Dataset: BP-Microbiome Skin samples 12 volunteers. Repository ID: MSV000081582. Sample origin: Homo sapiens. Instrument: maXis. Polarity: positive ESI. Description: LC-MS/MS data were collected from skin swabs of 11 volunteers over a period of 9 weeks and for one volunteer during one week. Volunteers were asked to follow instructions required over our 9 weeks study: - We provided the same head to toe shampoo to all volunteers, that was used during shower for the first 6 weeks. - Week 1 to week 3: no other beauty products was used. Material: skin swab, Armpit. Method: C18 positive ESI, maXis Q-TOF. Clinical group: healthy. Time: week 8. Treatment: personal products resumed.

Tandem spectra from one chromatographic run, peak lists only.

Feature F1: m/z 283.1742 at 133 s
m/z=90.0620 rel_int=38
m/z=133.0683 rel_int=29
m/z=133.0866 rel_int=100
m/z=161.0663 rel_int=25
m/z=163.0808 rel_int=24
m/z=163.9043 rel_int=23
m/z=165.0669 rel_int=32
m/z=167.0779 rel_int=27
m/z=177.1144 rel_int=67
m/z=191.1852 rel_int=27
m/z=195.1277 rel_int=39
m/z=213.0372 rel_int=34
m/z=225.0888 rel_int=38
m/z=251.9905 rel_int=27
m/z=255.0688 rel_int=57
m/z=267.0076 rel_int=39
m/z=267.1733 rel_int=31
m/z=281.1379 rel_int=25

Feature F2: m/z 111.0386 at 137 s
m/z=87.0031 rel_int=70
m/z=88.0259 rel_int=67
m/z=90.0084 rel_int=52
m/z=96.0103 rel_int=77
m/z=99.0112 rel_int=100
m/z=106.0293 rel_int=46

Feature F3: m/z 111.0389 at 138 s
m/z=87.0031 rel_int=100
m/z=90.0084 rel_int=73
m/z=99.0176 rel_int=98
m/z=99.8541 rel_int=29
m/z=99.9475 rel_int=51
m/z=100.0131 rel_int=84
m/z=100.0946 rel_int=58
m/z=108.0221 rel_int=80

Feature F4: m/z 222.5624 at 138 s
m/z=141.0500 rel_int=59
m/z=159.9707 rel_int=56
m/z=164.9647 rel_int=89
m/z=186.1150 rel_int=91
m/z=190.0133 rel_int=75
m/z=200.9293 rel_int=9
m/z=211.0485 rel_int=100
m/z=211.1698 rel_int=30
m/z=212.9965 rel_int=91

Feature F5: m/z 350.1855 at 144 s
m/z=123.0440 rel_int=56
m/z=157.1049 rel_int=84
m/z=173.1526 rel_int=74
m/z=177.9090 rel_int=85
m/z=222.1446 rel_int=100
m/z=230.8895 rel_int=79
m/z=233.2181 rel_int=41
m/z=242.1298 rel_int=71
m/z=257.9133 rel_int=61
m/z=279.0056 rel_int=71
m/z=286.2373 rel_int=10
m/z=308.3027 rel_int=38
m/z=325.8332 rel_int=74
m/z=330.8582 rel_int=67
m/z=331.1801 rel_int=28
m/z=331.2632 rel_int=57
m/z=348.0710 rel_int=84

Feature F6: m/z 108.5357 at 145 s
m/z=86.5088 rel_int=13
m/z=87.0014 rel_int=12
m/z=97.5132 rel_int=25
m/z=98.5115 rel_int=100

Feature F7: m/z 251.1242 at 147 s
m/z=171.1312 rel_int=70
m/z=177.0959 rel_int=45
m/z=196.1732 rel_int=9
m/z=210.9763 rel_int=66
m/z=228.9632 rel_int=81
m/z=232.9753 rel_int=100

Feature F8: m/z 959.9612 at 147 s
m/z=282.0086 rel_int=37
m/z=410.1854 rel_int=40
m/z=420.9932 rel_int=48
m/z=423.3786 rel_int=45
m/z=494.0884 rel_int=40
m/z=585.1824 rel_int=37
m/z=624.0766 rel_int=33
m/z=663.1467 rel_int=36
m/z=700.9797 rel_int=34
m/z=733.9586 rel_int=40
m/z=737.6307 rel_int=34
m/z=743.0179 rel_int=40
m/z=758.2402 rel_int=43
m/z=826.7950 rel_int=37
m/z=851.2664 rel_int=39
m/z=887.1263 rel_int=49
m/z=956.3630 rel_int=39
m/z=959.9549 rel_int=100

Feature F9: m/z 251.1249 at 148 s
m/z=91.0525 rel_int=27
m/z=123.1145 rel_int=28
m/z=159.1195 rel_int=33
m/z=173.1918 rel_int=3
m/z=186.9187 rel_int=25
m/z=207.1507 rel_int=21
m/z=210.9677 rel_int=19
m/z=212.1329 rel_int=19
m/z=221.1176 rel_int=35
m/z=229.9751 rel_int=20
m/z=235.1315 rel_int=31
m/z=251.1212 rel_int=100

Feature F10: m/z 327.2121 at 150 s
m/z=116.9966 rel_int=39
m/z=118.0838 rel_int=100
m/z=124.1202 rel_int=49
m/z=127.1527 rel_int=58
m/z=130.9988 rel_int=43
m/z=156.1694 rel_int=59
m/z=159.1371 rel_int=54
m/z=169.1321 rel_int=59
m/z=226.1684 rel_int=46
m/z=252.0536 rel_int=27
m/z=252.9824 rel_int=47
m/z=273.2118 rel_int=19
m/z=283.9348 rel_int=76
m/z=304.3017 rel_int=43
m/z=309.1724 rel_int=41
m/z=311.1329 rel_int=29
m/z=312.1436 rel_int=40
m/z=325.2343 rel_int=47

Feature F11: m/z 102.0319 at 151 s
m/z=79.0170 rel_int=100
m/z=88.0204 rel_int=34
m/z=93.1050 rel_int=4
m/z=97.0278 rel_int=46
m/z=100.0350 rel_int=33

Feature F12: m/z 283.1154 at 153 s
m/z=90.9767 rel_int=51
m/z=133.0844 rel_int=72
m/z=134.9068 rel_int=24
m/z=139.1090 rel_int=51
m/z=162.0189 rel_int=69
m/z=195.1805 rel_int=77
m/z=223.2095 rel_int=79
m/z=231.0526 rel_int=85
m/z=238.1528 rel_int=55
m/z=239.0623 rel_int=100
m/z=241.0144 rel_int=39
m/z=247.0699 rel_int=68
m/z=248.1241 rel_int=45
m/z=249.1459 rel_int=41
m/z=265.1452 rel_int=79
m/z=266.9622 rel_int=68
m/z=280.9181 rel_int=49
m/z=281.1347 rel_int=35
